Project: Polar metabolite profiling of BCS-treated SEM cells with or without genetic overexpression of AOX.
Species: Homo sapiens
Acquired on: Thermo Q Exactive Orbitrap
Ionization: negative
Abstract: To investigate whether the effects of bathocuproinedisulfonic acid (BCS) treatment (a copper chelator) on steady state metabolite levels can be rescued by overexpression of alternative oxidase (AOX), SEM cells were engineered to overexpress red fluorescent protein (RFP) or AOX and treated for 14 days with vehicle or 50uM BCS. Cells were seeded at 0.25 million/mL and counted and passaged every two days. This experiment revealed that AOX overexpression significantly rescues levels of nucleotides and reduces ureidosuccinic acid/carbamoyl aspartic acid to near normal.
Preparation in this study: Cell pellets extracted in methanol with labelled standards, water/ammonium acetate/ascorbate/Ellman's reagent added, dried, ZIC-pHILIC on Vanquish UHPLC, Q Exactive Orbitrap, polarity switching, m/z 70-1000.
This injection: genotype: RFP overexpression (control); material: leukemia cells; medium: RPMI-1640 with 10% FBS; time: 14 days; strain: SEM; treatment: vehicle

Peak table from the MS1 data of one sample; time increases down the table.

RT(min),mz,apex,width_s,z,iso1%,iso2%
8.91,365.036,1.2e6,6,1,19,-
8.91,432.128,7.3e5,9,1,14,-
8.91,148.033,3.4e5,30,-,-,-
8.91,76.970,3.2e5,32,-,-,-
8.91,223.028,2.6e5,33,-,-,-
8.91,265.056,2.3e5,13,-,-,-
8.91,88.988,2.3e5,19,-,-,-
8.91,551.069,1.9e5,4,1,10,-
8.91,357.027,1.9e5,19,-,-,-
8.91,409.008,1.9e5,4,-,-,-
8.91,249.150,1.6e5,30,-,-,-
8.91,372.031,1.6e5,4,-,-,-
8.91,381.110,1.5e5,7,-,-,-
8.91,615.184,1.4e5,7,1,20,-
8.91,235.170,1.4e5,33,-,-,-
8.91,343.042,1.3e5,9,-,-,-
8.91,241.217,1.3e5,33,-,-,-
8.91,269.248,1.2e5,10,-,-,-
8.91,263.002,1.2e5,9,-,-,-
8.91,369.004,1.1e5,6,-,-,-
8.91,454.156,1.0e5,12,-,-,-
8.91,366.067,9.3e4,4,-,-,-
8.91,337.995,8.4e4,13,-,-,-
8.93,557.143,8.4e4,9,-,-,-
8.93,229.976,1.1e6,18,-,-,-
8.93,376.041,6.2e5,6,-,-,-
8.93,608.160,4.4e5,7,-,-,-
8.93,227.202,3.8e5,32,-,-,-
8.93,437.020,3.3e5,16,1,13,-
8.93,369.056,3.2e5,7,-,-,-
8.93,264.160,3.1e5,4,-,-,-
8.93,408.006,2.6e5,4,-,-,-
8.93,506.039,2.1e5,4,-,-,-
8.93,305.051,1.9e5,7,-,-,-
8.93,498.042,1.9e5,4,-,-,-
8.95,353.993,7.1e5,10,-,-,-
8.95,271.004,5.8e5,11,-,-,-
8.95,358.996,8.3e4,9,-,-,-
8.95,419.010,8.0e4,21,-,-,-
8.96,220.179,5.6e5,4,-,-,-
8.96,249.022,4.4e5,4,-,-,-
8.96,239.060,3.3e5,4,-,-,-
8.96,284.268,2.6e5,35,-,-,-
8.96,273.000,2.3e5,4,-,-,-
8.98,489.069,1.1e5,13,-,-,-
8.98,499.050,1.1e5,7,-,-,-
8.98,354.996,9.4e4,10,-,-,-
8.98,143.108,1.2e6,37,-,-,-
8.98,322.021,9.8e5,13,1,5,-
8.98,409.043,9.5e5,4,-,-,-
8.98,157.014,9.2e5,12,-,-,-
8.98,426.937,7.4e5,3,-,-,-
8.98,259.985,7.3e5,3,-,-,-
8.98,260.993,5.6e5,3,-,-,-
8.98,347.043,4.7e5,4,-,-,-
8.98,408.060,3.6e5,4,-,-,-
8.98,407.065,3.0e5,4,-,-,-
9.01,456.086,4.4e5,16,-,-,-
9.03,572.997,1.4e5,4,-,-,-
9.03,398.963,1.1e5,4,-,-,-
9.03,274.000,6.1e4,12,-,-,-
9.03,176.090,9.5e5,9,-,-,-
9.03,535.074,5.3e5,4,-,-,-
9.03,372.031,3.9e5,4,-,-,-
9.05,392.064,1.1e5,16,-,-,-
9.06,397.964,6.8e5,7,-,-,-
9.06,572.001,3.9e5,7,-,-,-
9.08,394.017,8.8e4,29,-,-,-
9.08,175.315,1.1e6,21,-,-,-
9.08,73.029,7.8e5,29,-,-,-
9.08,386.066,7.0e5,7,-,-,-
9.08,501.217,3.9e5,4,-,-,-
9.08,407.012,3.7e5,17,-,-,-
9.10,452.981,7.6e4,9,-,-,-
9.12,351.012,2.7e5,26,1,16,-
9.12,532.063,7.6e4,16,-,-,-
9.13,522.088,6.1e5,7,1,7,-
9.13,272.089,5.3e5,46,-,-,-
9.13,325.184,4.8e5,4,-,-,-
9.13,256.236,4.5e5,4,-,-,-
9.15,346.058,1.6e5,9,-,-,-
9.15,386.113,7.9e4,35,-,-,-
9.15,390.015,6.8e4,28,-,-,-
9.15,362.036,5.7e4,9,-,-,-
9.18,389.013,9.2e5,28,-,-,-
9.18,88.012,8.8e5,16,-,-,-
9.18,354.065,5.2e5,16,-,-,-
9.18,350.049,5.2e5,10,-,-,-
9.18,333.067,3.7e5,4,-,-,-
9.20,152.989,1.2e6,111,-,-,-
9.20,170.009,1.0e6,9,-,-,-
9.20,571.053,3.5e5,18,-,-,-
9.20,346.041,3.4e5,4,-,-,-
9.22,351.116,1.0e5,13,-,-,-
9.22,539.025,6.6e4,21,-,-,-
9.23,549.057,7.9e5,24,1,44,-
9.23,533.059,5.8e5,4,-,-,-
9.23,397.964,5.0e5,4,-,-,-
9.25,83.014,1.3e6,22,-,-,-
9.25,117.008,5.3e5,7,-,-,-
9.27,662.103,2.1e5,12,1,24,-
9.27,540.053,1.2e5,12,1,20,-
9.27,566.041,5.8e4,28,-,-,-
9.28,253.002,1.3e6,7,1,28,-
9.28,393.013,1.1e6,11,-,-,-
9.28,376.005,4.0e5,22,-,-,-
9.30,176.021,1.3e6,6,-,-,-
9.30,157.014,9.6e5,15,-,-,-
9.30,332.076,5.3e5,46,-,-,-
9.33,131.046,1.2e6,10,-,-,-
9.33,234.991,5.2e5,10,-,-,-
9.33,362.052,3.1e5,4,-,-,-
9.34,358.996,8.5e4,7,-,-,-
9.34,359.090,8.3e4,15,-,-,-
9.34,563.986,7.3e4,13,-,-,-
9.34,381.026,7.0e4,22,-,-,-
9.35,565.037,4.3e5,22,-,-,-
9.35,587.025,3.5e5,4,-,-,-
9.35,249.149,2.8e5,4,-,-,-
9.37,529.085,9.2e4,27,-,-,-
9.37,534.079,5.9e4,12,-,-,-
9.37,361.048,8.4e5,32,-,-,-
9.37,227.201,4.2e5,8,-,-,-
9.39,345.059,9.5e4,17,-,-,-
9.39,542.064,6.1e4,38,-,-,-
9.40,112.012,2.4e5,13,-,-,-
9.40,321.047,2.3e5,18,-,-,-
9.42,408.007,1.0e5,9,-,-,-
9.42,557.059,7.7e4,18,1,31,-
9.42,182.009,1.0e6,13,-,-,-
9.42,257.981,7.8e5,3,1,18,21
9.42,170.009,6.7e5,18,-,-,-
9.42,574.034,3.5e5,9,1,24,7
9.42,284.268,2.5e5,378,-,-,-
9.42,398.002,2.3e5,8,-,-,-
9.42,149.046,2.0e5,10,-,-,-
9.42,95.014,2.0e5,7,-,-,-
9.42,346.040,1.8e5,4,-,-,-
9.42,339.959,1.8e5,11,-,-,-
9.42,543.059,1.8e5,13,-,-,-
9.42,397.964,1.4e5,8,-,-,-
9.42,261.061,1.2e5,4,-,-,-
9.42,572.000,1.1e5,4,-,-,-
9.45,254.991,7.0e5,4,1,19,-
9.45,392.052,6.6e5,13,-,-,-
9.45,188.056,6.5e5,9,-,-,-
9.45,277.056,5.2e5,30,-,-,-
9.45,390.036,4.9e5,15,-,-,-
9.45,407.012,4.5e5,8,-,-,-
9.45,190.036,3.5e5,28,-,-,-
9.45,682.132,2.6e5,6,-,-,-
9.45,277.144,2.1e5,9,-,-,-
9.45,233.030,1.8e5,3,-,-,-
9.45,315.012,1.7e5,4,-,-,-
9.45,339.057,1.7e5,18,-,-,-
9.45,461.074,1.5e5,6,-,-,-
9.45,487.200,1.5e5,36,-,-,-
9.45,230.980,1.4e5,3,-,-,-
9.45,595.011,1.3e5,6,-,-,-
9.45,407.064,1.2e5,12,-,-,-
9.45,436.023,1.2e5,6,-,-,-
9.45,515.089,9.9e4,4,-,-,-
9.45,247.046,9.5e4,4,-,-,-
9.45,336.071,7.7e4,3,-,-,-
9.45,399.078,7.1e4,12,-,-,-
9.47,396.999,9.6e5,9,-,-,-
9.47,309.019,9.4e5,9,1,12,-
9.47,353.009,1.4e5,8,-,-,-
9.47,80.965,6.9e5,200,-,-,-
9.47,218.031,4.5e5,19,-,-,-
9.47,248.973,3.5e5,173,-,-,-
9.47,278.998,2.6e5,14,-,-,-
9.47,361.022,2.4e5,13,-,-,-
9.47,127.999,2.4e5,7,-,-,-
9.47,197.007,2.1e5,9,-,-,-
9.47,389.034,1.9e5,8,-,-,-
9.47,169.016,1.8e5,36,-,-,-
9.47,116.983,1.6e5,9,-,-,-
9.47,327.033,1.6e5,10,-,-,-
9.47,453.015,1.2e5,11,-,-,-
9.47,262.018,1.2e5,6,-,-,-
9.47,405.029,1.0e5,3,-,-,-
9.47,278.060,9.9e4,5,-,-,-
9.47,471.025,9.5e4,13,1,14,-
9.47,275.092,7.6e4,36,-,-,-
9.47,253.217,7.2e4,6,-,-,-
9.47,370.060,7.1e4,12,-,-,-
9.47,418.980,6.5e4,10,-,-,-
9.47,243.161,6.1e4,4,-,-,-
9.47,225.150,6.1e4,4,-,-,-
9.50,121.029,8.8e5,51,-,-,-
9.50,155.000,3.2e5,9,-,-,-
9.50,408.060,2.9e5,12,-,-,-
9.50,323.062,2.6e5,19,-,-,-
9.50,208.986,2.1e5,19,-,-,-
9.50,387.068,1.8e5,9,1,20,-
9.50,390.048,1.7e5,16,-,-,-
9.50,336.020,1.4e5,24,-,-,-
9.50,265.020,1.0e5,9,-,-,-
9.50,589.026,9.7e4,9,1,23,-
